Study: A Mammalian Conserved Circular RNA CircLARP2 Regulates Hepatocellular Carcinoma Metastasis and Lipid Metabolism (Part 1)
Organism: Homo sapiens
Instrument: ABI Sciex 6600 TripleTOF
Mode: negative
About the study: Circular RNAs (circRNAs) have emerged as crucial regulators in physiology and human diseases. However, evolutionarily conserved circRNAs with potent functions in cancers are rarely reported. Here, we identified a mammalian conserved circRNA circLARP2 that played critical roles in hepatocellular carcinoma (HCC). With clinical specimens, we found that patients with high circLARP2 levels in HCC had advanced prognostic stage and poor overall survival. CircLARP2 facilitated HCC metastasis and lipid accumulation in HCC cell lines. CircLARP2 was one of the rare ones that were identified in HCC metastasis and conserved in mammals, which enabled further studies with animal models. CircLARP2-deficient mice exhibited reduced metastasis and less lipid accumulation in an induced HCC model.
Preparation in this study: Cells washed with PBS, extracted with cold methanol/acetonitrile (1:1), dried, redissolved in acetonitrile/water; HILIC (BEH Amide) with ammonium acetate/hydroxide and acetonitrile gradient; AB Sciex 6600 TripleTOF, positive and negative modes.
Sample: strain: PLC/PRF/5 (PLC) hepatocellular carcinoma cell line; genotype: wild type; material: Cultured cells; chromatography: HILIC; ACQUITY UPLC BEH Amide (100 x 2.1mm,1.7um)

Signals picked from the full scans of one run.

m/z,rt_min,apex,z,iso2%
175.026,7.03,1.9e3,-,-
71.014,7.03,1.2e3,-,-
280.020,7.03,1.2e3,-,-
418.191,7.03,9.3e2,-,-
800.384,7.03,9.2e2,-,-
115.003,7.04,5.7e3,-,-
650.069,7.04,3.9e3,-,-
324.530,7.04,2.1e3,-,-
672.049,7.04,1.9e3,1,-
118.051,7.04,1.5e3,-,-
472.186,7.04,1.2e3,-,-
89.025,7.04,1.1e3,-,-
236.988,7.07,4.8e3,1,-
386.035,7.07,1.7e3,-,-
327.031,7.07,1.3e3,-,-
389.100,7.07,1.2e3,-,-
235.993,7.07,1.2e3,-,-
359.123,7.07,8.5e2,-,-
225.050,7.08,4.2e3,1,-
373.147,7.08,1.8e3,-,-
451.101,7.08,1.6e3,1,-
235.991,7.08,1.4e3,-,-
333.057,7.08,1.4e3,-,-
141.066,7.09,4.4e3,-,-
304.114,7.09,3.9e3,1,-
473.089,7.09,2.0e3,-,-
293.079,7.09,1.2e3,-,-
111.008,7.10,4.7e3,-,-
436.171,7.12,1.5e3,-,-
244.101,7.12,1.3e3,-,-
469.084,7.13,1.2e3,-,-
551.221,7.13,1.2e3,-,-
491.060,7.13,1.1e3,1,-
158.046,7.15,9.2e2,-,-
357.141,7.17,2.0e3,1,-
330.131,7.17,1.6e3,-,-
327.034,7.17,9.6e2,-,-
558.253,7.18,4.4e3,1,10
462.183,7.18,2.1e3,-,-
759.179,7.18,1.7e3,1,21
365.071,7.18,1.6e3,-,-
876.310,7.19,2.5e3,1,-
563.232,7.19,1.7e3,1,-
318.018,7.19,1.5e3,-,-
345.139,7.19,1.3e3,-,-
215.067,7.19,8.9e2,-,-
509.043,7.20,1.8e3,1,-
230.083,7.20,1.5e3,-,-
265.010,7.20,1.1e3,-,-
274.104,7.22,6.3e3,1,-
283.104,7.22,5.5e3,-,-
175.018,7.22,4.5e3,-,-
334.125,7.22,3.7e3,-,-
825.376,7.22,1.1e3,-,-
177.034,7.22,1.0e3,-,-
151.984,7.22,8.9e2,-,-
334.128,7.23,5.1e3,-,-
344.092,7.23,4.4e3,1,-
302.993,7.23,3.4e3,-,-
506.100,7.23,2.9e3,1,-
515.244,7.23,2.0e3,-,-
188.021,7.23,1.8e3,-,-
387.152,7.23,1.7e3,-,-
549.214,7.23,1.6e3,-,-
144.030,7.23,1.6e3,-,-
758.331,7.23,1.5e3,-,-
432.171,7.23,1.4e3,-,-
169.062,7.23,8.9e2,-,-
632.202,7.24,4.7e3,1,12
321.002,7.24,3.6e3,-,-
191.019,7.24,3.5e3,-,-
342.091,7.24,2.8e3,-,-
323.028,7.24,2.2e3,1,30
403.555,7.24,2.0e3,-,-
331.044,7.24,1.8e3,-,-
362.977,7.24,1.6e3,-,-
336.059,7.24,8.4e2,-,-
562.037,7.25,4.9e3,-,-
877.153,7.25,1.5e3,-,-
495.046,7.25,1.2e3,-,-
681.985,7.25,1.1e3,-,-
806.071,7.25,1.1e3,-,-
784.086,7.25,1.1e3,-,-
578.010,7.25,1.0e3,-,-
307.035,7.25,8.9e2,-,-
660.003,7.26,6.7e3,-,-
174.937,7.26,5.6e3,-,-
622.069,7.26,3.9e3,-,-
426.022,7.26,3.1e3,-,-
432.091,7.26,2.8e3,-,-
229.013,7.26,2.5e3,-,-
524.048,7.26,2.0e3,-,-
782.057,7.26,1.8e3,-,-
809.127,7.26,1.6e3,-,-
638.026,7.27,6.4e3,-,-
326.981,7.27,4.0e3,-,-
98.957,7.27,4.0e3,-,-
1081.121,7.27,2.7e3,-,-
581.048,7.27,1.1e3,-,-
259.023,7.27,1.1e3,-,-
408.010,7.29,1.6e3,-,-
501.019,7.30,1.4e3,-,-
633.080,7.31,1.2e3,-,-
630.044,7.32,2.6e3,-,-
885.005,7.32,2.0e3,-,-
609.573,7.32,1.6e3,-,-
610.219,7.33,6.4e3,-,-
401.736,7.33,5.9e3,-,-
262.090,7.33,3.2e3,-,-
596.998,7.33,1.6e3,-,-
923.349,7.33,1.6e3,-,-
609.382,7.33,1.6e3,-,-
111.022,7.34,6.1e3,-,-
610.202,7.34,5.3e3,-,-
711.031,7.34,4.6e3,1,-
406.009,7.34,3.1e3,-,-
828.979,7.34,3.1e3,-,-
614.051,7.34,2.8e3,-,-
706.005,7.34,2.5e3,-,-
611.214,7.34,2.3e3,-,-
607.771,7.34,2.2e3,-,-
405.147,7.34,2.0e3,-,-
611.183,7.34,1.6e3,-,-
1032.072,7.35,4.6e3,-,-
631.055,7.35,2.0e3,-,-
610.558,7.35,1.2e3,-,-
810.000,7.36,6.3e3,-,-
495.043,7.36,2.3e3,-,-
500.015,7.36,2.0e3,-,-
76.968,7.36,1.6e3,-,-
686.042,7.37,4.1e3,-,-
708.027,7.37,3.1e3,-,-
608.548,7.37,1.6e3,-,-
686.076,7.37,1.6e3,-,-
487.102,7.40,6.7e3,-,-
738.114,7.40,5.6e3,-,-
963.134,7.40,3.4e3,-,-
112.038,7.40,1.6e3,-,-
740.035,7.40,1.6e3,-,-
157.123,7.41,2.4e3,-,-
963.122,7.41,2.2e3,-,-
599.101,7.41,1.6e3,-,-
154.065,7.43,4.2e3,-,-
619.077,7.43,2.9e3,1,-
623.081,7.43,2.8e3,-,-
330.973,7.43,1.6e3,-,-
450.169,7.43,1.4e3,-,-
344.973,7.43,1.1e3,-,-
185.057,7.43,9.4e2,-,-
473.044,7.43,9.1e2,-,-
259.022,7.44,6.4e3,-,-
718.296,7.44,5.7e3,1,-
526.108,7.44,4.1e3,-,-
222.980,7.44,3.5e3,-,-
302.991,7.44,2.8e3,-,-
374.158,7.44,2.3e3,-,-
480.033,7.44,1.9e3,-,-
195.050,7.44,1.7e3,-,-
283.104,7.44,1.3e3,-,-
424.047,7.46,6.5e3,1,-
618.245,7.46,5.9e3,-,-
481.064,7.46,5.9e3,-,-
188.961,7.46,3.7e3,-,-
693.118,7.46,2.7e3,-,-
406.020,7.46,2.6e3,-,-
509.099,7.46,2.2e3,-,-
415.039,7.46,2.1e3,1,-
175.015,7.46,2.0e3,-,-
178.882,7.46,2.0e3,-,-
248.023,7.46,1.7e3,-,-
817.200,7.46,1.6e3,-,-
298.032,7.46,1.6e3,-,-
297.036,7.46,1.6e3,-,-
321.005,7.46,1.5e3,-,-
650.067,7.46,1.4e3,-,-
360.138,7.46,1.4e3,-,-
576.076,7.46,1.0e3,-,-
715.095,7.46,9.3e2,-,-
266.943,7.46,9.0e2,-,-
247.039,7.47,6.1e3,-,-
62.964,7.47,4.9e3,-,-
282.945,7.47,3.2e3,-,-
183.041,7.47,2.5e3,-,-
264.933,7.47,2.5e3,-,-
145.062,7.47,2.0e3,-,-
549.136,7.47,1.9e3,-,-
212.959,7.47,1.7e3,-,-
204.034,7.47,1.6e3,-,-
61.989,7.48,6.1e3,-,-
518.074,7.48,2.0e3,-,-
590.082,7.48,1.5e3,-,-
248.978,7.48,1.4e3,-,-
458.043,7.48,9.9e2,-,-
80.963,7.48,8.6e2,-,-
637.153,7.49,5.1e3,1,-
287.034,7.49,4.4e3,-,-
445.051,7.49,3.8e3,1,-
209.057,7.49,2.7e3,-,-
211.003,7.49,1.7e3,-,-
271.053,7.49,1.5e3,-,-
